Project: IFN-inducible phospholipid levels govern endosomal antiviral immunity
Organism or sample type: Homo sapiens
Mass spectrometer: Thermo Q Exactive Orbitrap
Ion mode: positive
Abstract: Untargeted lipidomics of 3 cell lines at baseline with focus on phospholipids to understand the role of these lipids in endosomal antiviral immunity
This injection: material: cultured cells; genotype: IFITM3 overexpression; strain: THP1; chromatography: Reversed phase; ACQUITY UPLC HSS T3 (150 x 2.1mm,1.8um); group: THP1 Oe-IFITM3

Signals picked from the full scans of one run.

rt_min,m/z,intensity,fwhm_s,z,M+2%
13.52,246.9236,3.8e4,7,-,-
13.52,814.5587,3.6e4,9,1,-
13.52,746.5674,3.2e4,5,1,-
13.52,249.8981,2.9e4,5,-,-
13.52,836.5422,2.7e4,4,-,-
13.52,264.8456,2.7e4,7,-,-
13.52,810.5248,2.6e4,5,1,-
13.52,750.5419,2.5e4,4,-,-
13.52,752.5571,2.4e4,4,-,-
13.52,328.9264,2.1e4,5,-,-
13.52,183.9650,2.0e4,5,-,-
13.52,768.5518,1.9e4,4,-,-
13.52,818.5889,1.8e4,4,-,-
13.52,856.5041,1.7e4,5,-,-
13.52,155.1627,1.6e4,6,-,-
13.52,776.5425,1.5e4,11,-,-
13.52,141.1460,1.5e4,5,-,-
13.52,728.5570,1.5e4,3,-,-
13.52,399.2489,1.4e4,4,-,-
13.52,292.9595,1.4e4,12,-,-
13.52,860.5389,1.4e4,3,-,-
13.52,346.8853,1.2e4,5,-,-
13.53,128.9537,2.9e5,12,-,-
13.53,277.1758,2.2e5,3,-,-
13.53,204.9131,6.1e4,7,-,-
13.53,262.8880,6.0e4,5,-,-
13.53,284.8697,5.9e4,5,-,-
13.53,144.9275,4.8e4,14,-,-
13.53,744.5534,3.5e4,9,1,-
13.53,242.0012,3.1e4,4,-,-
13.53,718.5377,2.7e4,10,-,-
13.53,742.5374,2.4e4,9,-,-
13.53,605.5488,2.3e4,12,-,-
13.53,166.9163,2.0e4,7,-,-
13.53,766.5336,1.9e4,4,-,-
13.53,286.9163,1.9e4,6,-,-
13.53,191.1754,1.8e4,5,-,-
13.53,209.0810,1.3e4,25,-,-
13.55,306.8517,5.2e4,7,-,-
13.55,292.8762,1.6e4,9,-,-
13.55,242.9620,1.1e4,5,-,-
13.56,230.2480,1.5e5,20,-,-
13.56,270.8848,3.2e4,6,-,-
13.56,441.4528,1.4e4,5,-,-
13.56,160.9015,1.1e4,13,-,-
13.56,352.8877,1.1e4,3,-,-
13.56,253.9235,1.1e4,9,-,-
13.58,310.8772,3.0e4,5,-,-
13.58,250.9490,1.9e4,11,-,-
13.58,376.8487,1.6e4,4,-,-
13.58,318.9004,1.5e4,9,-,-
13.58,224.2123,1.5e4,16,-,-
13.58,250.8918,1.4e4,13,-,-
13.58,313.2738,1.1e4,20,-,-
13.58,304.8384,9.9e3,4,-,-
13.58,348.3665,9.8e3,6,-,-
13.58,160.1445,9.7e3,7,-,-
13.59,234.9179,1.0e5,11,-,-
13.59,788.5435,8.3e4,12,1,-
13.59,168.9461,4.9e4,13,-,-
13.59,132.1343,4.6e4,7,-,-
13.59,762.5280,4.1e4,10,1,-
13.59,720.5532,2.5e4,14,-,-
13.59,692.5226,2.2e4,11,-,-
13.59,245.2338,2.0e4,10,-,-
13.59,136.1122,2.0e4,33,-,-
13.59,421.2714,1.7e4,9,-,-
13.59,319.8953,1.7e4,9,-,-
13.59,132.1812,1.7e4,11,-,-
13.59,356.9132,1.3e4,8,-,-
13.59,290.8843,1.1e4,13,-,-
13.59,341.3050,1.1e4,15,-,-
13.59,198.1603,9.4e3,20,-,-
13.59,786.5267,9.4e3,6,-,-
13.59,577.5184,9.3e3,7,-,-
13.61,274.9102,7.7e4,10,-,-
13.61,340.8825,3.6e4,13,-,-
13.61,252.2282,3.5e4,25,-,-
13.61,316.9206,3.1e4,20,-,-
13.61,202.2279,2.7e4,11,-,-
13.61,184.1808,2.5e4,16,-,-
13.61,162.9070,2.1e4,14,-,-
13.61,224.8815,2.0e4,11,-,-
13.61,290.8532,1.1e4,8,-,-
13.61,164.1184,1.0e4,13,-,-
13.61,526.3140,9.9e3,10,-,-
13.62,213.2075,6.9e4,11,1,-
13.62,129.1389,5.9e4,9,-,-
13.62,184.8890,4.6e4,15,-,-
13.62,218.1864,3.5e4,9,-,-
13.62,266.2438,2.4e4,21,-,-
13.62,231.2182,1.9e4,9,-,-
13.62,380.8747,1.3e4,8,-,-
13.62,212.0432,1.2e4,16,-,-
13.62,228.0374,1.2e4,11,-,-
13.62,984.5558,1.1e4,5,-,-
13.62,296.9182,1.0e4,11,-,-
13.64,162.1601,1.5e4,9,-,-
13.64,230.9165,1.4e4,11,-,-
13.64,216.2073,1.2e4,9,-,-
13.64,234.2177,1.1e4,11,-,-
13.64,305.1574,9.3e3,22,-,-
13.64,308.1760,9.0e3,11,-,-
13.65,184.0735,2.8e5,14,1,-
13.65,206.0555,3.4e4,13,-,-
13.65,218.2229,3.4e4,11,-,-
13.65,248.0821,1.7e4,12,-,-
13.65,207.9725,1.5e4,8,-,-
13.65,156.9485,1.4e4,7,-,-
13.65,355.1548,1.3e4,15,-,-
13.65,161.1286,1.0e4,13,-,-
13.65,147.1623,9.5e3,7,-,-
13.67,340.0811,1.3e4,18,-,-
13.67,178.9864,1.2e4,11,-,-
13.67,294.1603,1.1e4,14,-,-
13.67,185.9905,1.1e4,10,-,-
13.67,222.9355,1.1e4,6,-,-
13.67,164.0080,1.1e4,10,-,-
13.68,348.0706,3.4e4,17,-,-
13.68,472.0010,2.7e4,10,-,-
13.68,142.0266,1.9e4,13,-,-
13.68,189.0449,1.6e4,21,-,-
13.68,200.9537,1.5e4,9,-,-
13.68,343.1449,1.5e4,19,-,-
13.68,156.9898,1.3e4,9,-,-
13.68,493.9829,1.3e4,11,-,-
13.68,278.1655,1.2e4,21,-,-
13.68,332.8689,1.2e4,16,-,-
13.68,264.1498,1.0e4,19,-,-
13.68,265.1227,9.6e3,11,-,-
13.68,364.0654,9.5e3,15,-,-
13.68,164.9708,8.9e3,8,-,-
13.70,153.1387,3.2e5,56,-,-
13.70,193.0588,2.1e4,22,-,-
13.70,237.1389,1.2e4,20,-,-
13.71,428.0370,2.4e5,11,1,2
13.71,186.9121,9.4e4,18,-,-
13.71,144.9823,5.1e4,23,-,-
13.71,450.0189,4.8e4,11,1,-
13.71,226.9046,4.7e4,16,-,-
13.71,405.0097,2.9e4,12,-,-
13.71,404.0257,2.8e4,12,-,-
13.71,205.0654,2.6e4,9,-,-
13.71,266.8974,2.3e4,12,-,-
13.71,146.9804,2.2e4,25,-,-
13.71,242.9076,2.1e4,13,-,-
13.71,162.0088,2.1e4,13,-,-
13.71,422.0361,1.7e4,12,-,-
13.71,159.0418,1.7e4,20,-,-
13.71,232.0872,1.7e4,19,-,-
13.71,204.0449,1.4e4,12,-,-
13.71,264.8894,1.1e4,11,-,-
13.71,464.0817,1.1e4,8,-,-
13.71,164.0131,1.1e4,15,-,-
13.71,246.9333,1.1e4,17,-,-
13.71,284.8797,1.0e4,16,-,-
13.71,425.0448,1.0e4,9,-,-
13.73,508.0036,1.7e5,12,1,-
13.73,444.0319,4.3e4,14,-,-
13.73,529.9855,3.8e4,12,-,-
13.73,220.9255,2.3e4,19,-,-
13.73,268.9152,1.9e4,17,-,-
13.73,551.9675,1.8e4,11,-,-
13.73,207.0744,1.3e4,19,-,-
13.73,426.9918,1.2e4,12,-,-
13.73,502.0027,1.1e4,12,-,-
13.73,251.1545,1.1e4,14,-,-
13.73,669.0793,1.1e4,11,-,-
13.74,266.9667,6.1e4,11,-,-
13.74,484.9763,3.1e4,11,-,-
13.74,204.9227,2.6e4,22,-,-
13.74,341.0036,2.0e4,12,-,-
13.74,362.9854,1.9e4,14,-,-
13.74,483.9923,1.8e4,12,-,-
13.74,326.0142,1.3e4,19,-,-
13.74,384.9674,1.2e4,12,-,-
13.74,310.9307,1.1e4,11,-,-
13.74,406.9494,1.0e4,12,-,-
13.74,280.1631,9.3e3,25,-,-
13.74,344.8558,8.9e3,14,-,-
13.76,288.9487,1.5e4,11,-,-
13.76,328.8528,1.4e4,14,-,-
13.76,300.8919,1.3e4,29,-,-
13.76,474.9919,1.3e4,11,-,-
13.77,164.9302,2.5e5,11,-,-
13.77,322.9930,6.2e4,12,-,-
13.77,191.0605,4.2e4,23,-,-
13.77,356.0760,3.0e4,27,-,-
13.77,205.0763,2.5e4,20,-,-
13.77,523.9986,1.5e4,11,-,-
13.77,322.8738,1.4e4,25,-,-
13.77,466.0139,1.1e4,11,-,-
13.77,426.8304,1.1e4,21,-,-
13.77,202.8860,9.5e3,40,-,-
13.79,306.8709,3.2e4,19,-,-
13.79,338.3419,1.3e4,24,-,-
13.79,264.8554,1.2e4,49,-,-
13.79,460.8433,1.0e4,21,-,-
13.80,262.9070,9.7e4,51,-,-
13.80,284.8889,6.5e4,32,-,-
13.80,404.8484,2.0e4,29,-,-
13.80,241.2221,1.2e4,19,-,-
13.82,382.8660,4.9e4,44,-,-
13.82,239.2249,3.7e4,29,-,-
13.82,613.1595,2.0e4,37,-,-
13.83,227.2064,2.3e4,18,-,-
13.85,424.3634,1.5e4,26,-,-
13.88,225.2093,7.5e4,21,1,-
13.88,211.1937,5.6e4,14,1,28
13.88,238.2125,2.5e4,25,-,-
13.88,244.8965,2.0e4,44,-,-
13.88,240.9250,1.3e4,45,-,-
13.88,398.8405,1.2e4,43,-,-
13.88,502.8254,9.8e3,27,-,-
13.90,132.1332,1.2e4,10,-,-
13.92,300.8630,1.1e4,44,-,-
13.95,278.8809,1.2e4,57,-,-
13.97,362.8321,9.6e3,36,-,-
14.19,164.9301,1.6e5,16,-,-
14.36,132.1336,9.7e3,13,-,-
14.61,132.1333,1.1e4,13,-,-
14.66,132.1337,9.3e3,15,-,-
14.76,132.1333,1.0e4,14,-,-
